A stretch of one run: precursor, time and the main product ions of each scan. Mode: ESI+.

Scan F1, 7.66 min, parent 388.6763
<mz_values>130.0507 136.0747 159.0750 159.1140 171.0692 174.1254 185.0920 188.1385 197.1285 199.1380 203.1013 204.1062 225.0698 225.1288 229.1027 340.1475 373.2741 383.1804</mz_values>
<intensity_values>10 79 37 20 10 13 15 13 99 12 100 12 25 23 11 13 96 15</intensity_values>

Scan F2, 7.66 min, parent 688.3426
<mz_values>116.0711 183.1477 184.1513 197.1238 211.1441 212.1484 215.1404 229.1542 230.1581 244.1279 268.0705 269.0750 326.2057 335.1494 336.1537 363.1448 364.1481 460.1967</mz_values>
<intensity_values>9 70 9 5 75 7 4 32 6 12 44 5 22 100 19 63 20 10</intensity_values>

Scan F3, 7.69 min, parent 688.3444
<mz_values>116.0719 183.1485 184.1535 211.1428 212.1477 217.1301 229.1529 230.1142 244.1271 268.0705 269.0736 326.2085 335.1499 336.1497 363.1440 364.1462 460.1937 579.2791</mz_values>
<intensity_values>9 76 10 77 6 5 24 6 7 33 6 12 100 16 62 18 12 5</intensity_values>

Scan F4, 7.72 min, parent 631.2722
<mz_values>147.0759 183.0925 184.0758 229.0966 229.1523 230.1009 241.0799 255.1482 258.1086 276.1175 283.1435 328.1599 485.2020</mz_values>
<intensity_values>5 11 22 100 6 17 12 5 19 6 6 5 4</intensity_values>

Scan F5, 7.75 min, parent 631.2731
<mz_values>147.0746 183.0909 184.0749 229.0960 229.1525 230.0993 241.0784 258.1077 259.1098 259.1417 276.1163 283.1434</mz_values>
<intensity_values>7 6 20 100 10 13 12 18 5 4 7 5</intensity_values>

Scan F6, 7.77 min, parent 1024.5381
<mz_values>245.1115 295.1641 296.1710 355.1568 373.1709 392.2158 393.2202 455.2630 511.2924 512.2970 539.2866 540.2883 583.3247 584.3266 652.3666 653.3724 780.4318 827.4334</mz_values>
<intensity_values>64 84 17 15 27 77 15 18 43 15 100 42 41 14 58 31 15 16</intensity_values>

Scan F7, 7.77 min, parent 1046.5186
<mz_values>116.0742 183.1461 186.0774 212.1048 229.0976 229.1518 230.1117 245.1129 274.0915 326.1985 344.1816 373.1759 530.2352 583.3290 827.4310 849.4014 917.4767 1046.5223</mz_values>
<intensity_values>4 4 3 4 3 8 6 13 6 5 5 3 4 4 4 3 3 100</intensity_values>

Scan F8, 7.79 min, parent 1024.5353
<mz_values>245.1129 295.1649 314.1837 355.1602 356.1472 373.1699 392.2178 393.2186 455.2661 511.2895 539.2842 540.2887 583.3204 584.3257 652.3703 653.3751 780.4291 827.4277</mz_values>
<intensity_values>49 79 16 28 15 17 71 17 14 36 100 34 55 21 62 27 21 17</intensity_values>

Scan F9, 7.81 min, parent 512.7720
<mz_values>120.0824 148.0598 170.1165 217.1339 227.1048 229.1545 245.1146 246.1186 283.1261 295.1654 342.1836 343.1820 355.1624 358.2111 455.2651 456.2666 472.2959 486.2706</mz_values>
<intensity_values>9 11 9 18 11 8 100 14 19 39 22 11 9 12 27 10 11 16</intensity_values>

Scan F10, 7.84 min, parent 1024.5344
<mz_values>245.1129 295.1643 296.1655 314.1856 342.1820 355.1601 373.1709 392.2166 393.2210 455.2658 511.2910 539.2849 540.2903 583.3243 584.3256 652.3704 653.3715 780.4291</mz_values>
<intensity_values>58 85 16 16 16 25 22 82 19 18 36 100 40 51 22 69 27 20</intensity_values>

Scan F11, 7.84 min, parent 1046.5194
<mz_values>229.1546 244.1306 245.1130 274.0926 295.1674 302.1716 344.1783 373.1762 392.2175 440.2499 539.3044 540.2881 541.2898 583.3284 653.3773 654.3740 849.4211 1046.5199</mz_values>
<intensity_values>2 1 3 1 2 1 2 1 3 1 1 2 1 2 2 1 2 100</intensity_values>

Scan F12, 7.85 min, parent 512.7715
<mz_values>120.0818 207.1112 209.0931 217.1315 227.1044 245.1167 246.1164 283.1349 295.1644 296.1675 314.1884 342.1800 355.1598 358.2120 392.2176 427.2755 455.2618 486.2696</mz_values>
<intensity_values>11 7 7 26 13 100 18 10 41 8 8 12 8 14 13 8 17 8</intensity_values>

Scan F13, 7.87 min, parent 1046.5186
<mz_values>229.1542 244.1315 245.1116 274.0930 295.1670 373.1635 392.2144 455.2692 539.2834 540.2869 584.3256 652.3751 653.3633 802.4032 849.4124 917.4868 918.4795 1046.5194</mz_values>
<intensity_values>1 1 3 1 1 1 1 1 2 2 1 1 1 1 1 1 1 100</intensity_values>

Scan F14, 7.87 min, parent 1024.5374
<mz_values>245.1130 295.1638 296.1683 314.1856 355.1595 373.1716 392.2166 393.2192 455.2664 511.2899 512.2931 539.2855 540.2878 583.3242 584.3253 652.3715 653.3722 780.4307</mz_values>
<intensity_values>51 80 15 19 19 17 77 19 16 45 12 100 32 56 20 67 32 16</intensity_values>

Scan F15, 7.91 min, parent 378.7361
<mz_values>120.0798 147.0758 148.0795 169.1351 176.1430 177.1449 183.1431 227.1026 244.1329 245.1329 289.2262 317.2209</mz_values>
<intensity_values>5 11 5 14 100 15 4 8 17 6 13 22</intensity_values>

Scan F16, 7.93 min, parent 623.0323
<mz_values>287.9433 290.9307 291.9406 331.9528 351.9562 393.9696 395.9656 413.9730 415.9705 455.9849 457.9803 475.9934 477.9880 478.9959 540.0040 541.0099 558.0167 623.0306</mz_values>
<intensity_values>5 5 5 11 8 23 7 11 12 21 7 21 34 5 84 11 25 100</intensity_values>

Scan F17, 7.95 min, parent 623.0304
<mz_values>120.0791 289.9403 331.9564 351.9589 373.9632 393.9721 395.9664 413.9790 415.9702 455.9875 475.9917 477.9882 478.9772 540.0048 541.0095 558.0191 559.0116 623.0309</mz_values>
<intensity_values>4 6 10 9 5 22 6 11 13 23 18 32 4 100 8 29 5 96</intensity_values>

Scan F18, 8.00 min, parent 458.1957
<mz_values>137.0560 140.0681 153.1078 154.0507 170.0583 171.0654 183.1481 185.0739 199.1017 202.0510 211.1399 224.0882 229.1548 230.0475 230.1587 240.1157 242.1475 389.1850</mz_values>
<intensity_values>4 6 7 8 9 5 14 7 4 14 6 9 100 5 12 4 4 4</intensity_values>

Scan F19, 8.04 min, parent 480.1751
<mz_values>120.0824 136.0734 138.0523 139.0495 201.1052 207.1137 235.1063 237.1372 241.1314 251.0760 251.1385 270.0388 288.1053 308.1237 367.0929 368.0984 381.2089 480.1711</mz_values>
<intensity_values>10 5 7 5 7 19 6 5 11 6 17 21 6 5 100 17 6 40</intensity_values>

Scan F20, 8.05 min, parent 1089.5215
<mz_values>229.1555 230.1102 233.1272 245.1136 261.1241 262.1264 279.1294 343.1599 376.1842 377.1892 454.1861 455.1953 489.2712 573.2653 601.2645 602.2628 714.3439 715.3517</mz_values>
<intensity_values>15 8 26 9 61 12 9 9 100 19 66 18 13 7 48 37 36 11</intensity_values>

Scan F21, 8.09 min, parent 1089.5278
<mz_values>229.1562 233.1275 245.1098 261.1232 344.1830 376.1858 377.1867 378.1985 454.1924 455.1867 489.2676 573.2592 583.2538 601.2608 602.2622 714.3462 715.3531 974.4681</mz_values>
<intensity_values>8 13 12 46 9 100 10 9 75 12 10 12 10 77 20 41 20 8</intensity_values>

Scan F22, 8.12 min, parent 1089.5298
<mz_values>229.1527 230.1161 233.1278 245.1124 261.1218 262.1250 279.1337 343.1508 376.1872 377.1899 426.2042 454.1925 455.1967 583.3143 601.2576 602.2748 714.3459 715.3444</mz_values>
<intensity_values>16 9 19 10 51 12 9 11 100 32 11 66 15 9 86 19 36 10</intensity_values>

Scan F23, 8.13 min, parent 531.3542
<mz_values>116.0693 174.1255 176.1425 177.1446 188.0642 189.1239 211.1457 215.1380 216.1413 229.0941 229.1528 245.0979 257.1541 259.1088 279.1747 374.1084 392.2190 489.2637</mz_values>
<intensity_values>6 6 100 18 6 5 11 68 5 5 13 10 7 8 5 6 6 5</intensity_values>

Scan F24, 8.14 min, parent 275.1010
<mz_values>118.0664 119.0463 129.0719 147.0431 156.0805 157.0860 159.0898 165.0533 168.0844 183.0900 184.0742 194.0590 198.0555 202.0837 202.1220 203.0896 203.1091 241.0717</mz_values>
<intensity_values>9 11 7 53 33 10 10 7 11 7 100 9 12 62 9 8 14 7</intensity_values>

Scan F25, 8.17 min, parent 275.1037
<mz_values>129.0708 130.0665 137.0603 147.0434 156.0813 159.0915 160.1135 166.0558 168.0784 170.0584 184.0754 185.0738 185.1097 202.0859 202.1241 203.0913 229.0947 240.0650</mz_values>
<intensity_values>6 7 7 29 29 19 6 6 9 8 100 18 6 35 7 14 6 6</intensity_values>

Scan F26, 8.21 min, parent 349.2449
<mz_values>134.0972 148.1121 190.1577 191.1611 347.1981</mz_values>
<intensity_values>13 5 100 14 6</intensity_values>

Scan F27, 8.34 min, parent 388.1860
<mz_values>130.0657 144.0806 146.0590 156.0786 168.0804 183.0901 184.0750 185.0818 188.0679 189.0764 211.0892 213.0679 213.0984 229.0973 230.0987 241.1155 303.1758 372.1939</mz_values>
<intensity_values>6 6 16 12 8 37 100 12 13 7 10 6 6 52 11 6 6 5</intensity_values>

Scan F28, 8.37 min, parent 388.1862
<mz_values>130.0642 146.0601 156.0798 170.0584 183.0926 184.0746 185.0742 185.1039 186.0929 188.0766 196.0746 200.0708 211.0853 212.0676 213.1035 229.0966 230.1008 240.0713</mz_values>
<intensity_values>27 9 5 5 22 100 19 4 5 5 6 5 6 5 9 81 5 7</intensity_values>

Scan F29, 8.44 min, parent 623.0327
<mz_values>287.9496 289.9392 309.9540 331.9579 351.9613 393.9687 395.9667 413.9783 415.9694 455.9886 457.9803 475.9955 477.9872 540.0048 541.0102 558.0185 621.4108 623.0318</mz_values>
<intensity_values>5 4 5 11 11 19 6 9 16 16 9 23 43 97 16 34 9 100</intensity_values>

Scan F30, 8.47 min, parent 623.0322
<mz_values>186.1237 287.9445 309.9539 329.9570 331.9519 351.9581 353.9555 393.9680 413.9759 415.9670 455.9857 457.9837 475.9962 477.9878 540.0054 541.0170 558.0134 623.0333</mz_values>
<intensity_values>7 5 5 5 9 10 6 21 14 14 18 7 21 32 93 11 30 100</intensity_values>

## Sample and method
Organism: Staphylococcus aureus
Mass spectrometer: maXis
Sample: medium: BHI liquid medium; method: C18 reversed phase, ESI positive, maXis Q-TOF; material: culture supernatant XAD16 extract; setting: anaerobic culture; strain: JE2; treatment: monoculture
Data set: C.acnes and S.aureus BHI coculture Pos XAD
